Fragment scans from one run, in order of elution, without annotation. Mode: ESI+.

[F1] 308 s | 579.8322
strong (>30%): 177.1082 166.0865 144.0741 133.0836
medium (5-30%): 569.2991 265.1589 221.1337 210.1117 188.0997 178.1115 155.0949 134.0848 124.0793 102.0668

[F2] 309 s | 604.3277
strong (>30%): 604.3284
medium (5-30%): 144.0752
weak (<5%): 602.3230 601.8206 601.3199 232.1276 221.1353 210.1129 188.1010 178.1118 177.1094 166.0878 134.0880 133.0844

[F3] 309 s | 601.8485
strong (>30%): 177.1099 166.0881 144.0754 133.0848
medium (5-30%): 331.1667 287.1434 265.1607 232.1280 221.1357 210.1134 188.1001 178.1124 175.0941 134.0878

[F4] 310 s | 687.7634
strong (>30%): 512.3173 511.6547 511.3225 483.9653 483.3033 482.9698 475.2892 438.2665 429.9271 401.2432 392.9070 379.2297 355.8869 310.6880

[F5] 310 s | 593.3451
strong (>30%): 177.1119 144.0769 133.0864
medium (5-30%): 221.1380 188.1025 178.1161 175.0952 166.0899 155.0980 146.0935 134.0892 131.0703 124.0813 102.0681

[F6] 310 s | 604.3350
strong (>30%): 604.3366
weak (<5%): 602.8307 602.3273 601.8276 601.3251 221.1386 210.1146 188.1023 177.1119 166.0893 144.0768 133.0861

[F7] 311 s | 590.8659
strong (>30%): 177.1120 144.0771 133.0863
medium (5-30%): 265.1637 221.1378 188.1022 175.0959 166.0898 155.0985 146.0940 124.0809 102.0684
weak (<5%): 178.1146 134.0893

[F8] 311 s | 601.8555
strong (>30%): 177.1116 166.0900 144.0770 133.0863
medium (5-30%): 579.3074 265.1637 221.1376 210.1160 188.1025 178.1160 155.0978 134.0904 131.0700 124.0801

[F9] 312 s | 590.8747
strong (>30%): 177.1147 144.0791 133.0886
medium (5-30%): 265.1664 221.1410 188.1057 175.0975 166.0925 155.1008 146.0966 131.0725 124.0820 102.0697
weak (<5%): 178.1175

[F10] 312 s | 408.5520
strong (>30%): 277.0984 251.0830 240.1166 233.0729 207.0564 196.0885 189.0464 177.1147 174.0748 161.0668 133.0880 102.0693
medium (5-30%): 218.1016 124.0825

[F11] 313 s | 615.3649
strong (>30%): 177.1145 144.0792 133.0883
medium (5-30%): 265.1683 221.1411 210.1181 188.1051 178.1178 175.0984 166.0923 155.1008 134.0919 124.0823 102.0701

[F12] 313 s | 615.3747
strong (>30%): 177.1168 166.0943 144.0810 133.0901
medium (5-30%): 221.1439 210.1220 188.1078 178.1200 175.1012 155.1030 134.0929 131.0738 124.0845 102.0716

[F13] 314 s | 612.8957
strong (>30%): 177.1167 144.0808 133.0900
medium (5-30%): 265.1713 221.1433 188.1076 178.1205 166.0937 155.1032 146.0974 134.0934 131.0740 124.0844 102.0714

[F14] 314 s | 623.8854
strong (>30%): 177.1164 166.0944 144.0807 133.0902
medium (5-30%): 622.0431 265.1709 232.1339 221.1437 210.1213 188.1077 178.1202 155.1019 134.0934 102.0707

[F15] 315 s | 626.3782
strong (>30%): 626.3782
medium (5-30%): 177.1197 133.0924
weak (<5%): 624.8751 624.3705 623.8703 623.3678 221.1475 188.1113 166.0970 155.1063 144.0829 134.0967 102.0730

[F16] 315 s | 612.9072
strong (>30%): 177.1199 144.0836 133.0924
medium (5-30%): 611.3521 221.1477 199.1350 188.1117 178.1237 175.1043 166.0971 155.1055 146.1002 124.0867 102.0730

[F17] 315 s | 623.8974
strong (>30%): 177.1199 144.0831 133.0924
medium (5-30%): 622.0552 265.1754 221.1476 210.1257 188.1105 166.0972 155.1062 146.1011 131.0772 124.0872 102.0730

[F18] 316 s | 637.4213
strong (>30%): 177.1260 166.1034 144.0889 133.0971
medium (5-30%): 221.1555 210.1318 188.1174 178.1292 175.1094 155.1111 146.1052 134.0997 124.0905 102.0767

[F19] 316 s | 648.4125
strong (>30%): 648.4143
medium (5-30%): 645.9048 645.4033
weak (<5%): 646.9077 646.4078 221.1554 210.1326 188.1174 177.1260 166.1026 144.0883 133.0967

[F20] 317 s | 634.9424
strong (>30%): 177.1262 144.0888 133.0971
medium (5-30%): 265.1845 221.1549 188.1174 178.1289 175.1106 166.1030 155.1109 146.1057 131.0809 124.0913 102.0768

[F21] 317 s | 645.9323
strong (>30%): 177.1261 166.1030 144.0885 133.0965
medium (5-30%): 265.1838 233.0897 232.1481 221.1551 210.1324 188.1177 178.1296 155.1100 134.1018 124.0910

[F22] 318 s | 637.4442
strong (>30%): 177.1323 166.1086 144.0936 133.1019
medium (5-30%): 265.1947 221.1631 188.1243 178.1358 175.1165 155.1165 134.1048 131.0851 124.0950 102.0808

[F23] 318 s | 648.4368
strong (>30%): 648.4367
medium (5-30%): 133.1014
weak (<5%): 646.9325 646.4286 645.9269 645.4271 221.1639 210.1391 188.1248 177.1323 166.1086 155.1165 144.0928 102.0800

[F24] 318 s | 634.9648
strong (>30%): 177.1321 144.0932 133.1018
medium (5-30%): 265.1938 221.1632 188.1236 175.1165 166.1083 155.1157 146.1104 134.1051 131.0859 124.0953 102.0797

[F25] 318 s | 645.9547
strong (>30%): 177.1318 144.0937 133.1013
medium (5-30%): 265.1943 221.1624 210.1399 188.1243 166.1081 155.1165 146.1106 134.1041 131.0851 124.0948 102.0797

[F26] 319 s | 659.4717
strong (>30%): 177.1360 166.1123 144.0963 133.1044
medium (5-30%): 265.1993 221.1675 210.1438 188.1281 178.1388 175.1194 155.1199 134.1077 124.0977 102.0819

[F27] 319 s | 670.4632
strong (>30%): 670.4655
medium (5-30%): 667.9560 667.4553
weak (<5%): 668.9589 668.4578 221.1675 210.1429 188.1286 177.1352 166.1122 144.0961 134.1075 133.1039

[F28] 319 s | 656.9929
strong (>30%): 177.1359 166.1120 144.0965 133.1043
medium (5-30%): 265.1981 221.1674 210.1440 188.1279 178.1390 175.1195 155.1198 146.1125 124.0976 102.0820

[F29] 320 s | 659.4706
strong (>30%): 177.1352 166.1117 144.0958 133.1039
medium (5-30%): 265.1993 221.1666 210.1427 188.1276 178.1382 175.1199 155.1194 134.1071 124.0971 102.0818

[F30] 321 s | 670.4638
strong (>30%): 670.4636
medium (5-30%): 667.9549 667.4536 177.1351 133.1037
weak (<5%): 668.9589 668.4553 221.1669 188.1272 166.1113 155.1183 144.0956 124.0975 102.0819

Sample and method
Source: Homo sapiens
MS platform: maXis
Study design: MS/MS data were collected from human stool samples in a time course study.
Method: maXis instrument, MS/MS
Material: stool
Study: Human Stool Study from Human Stool
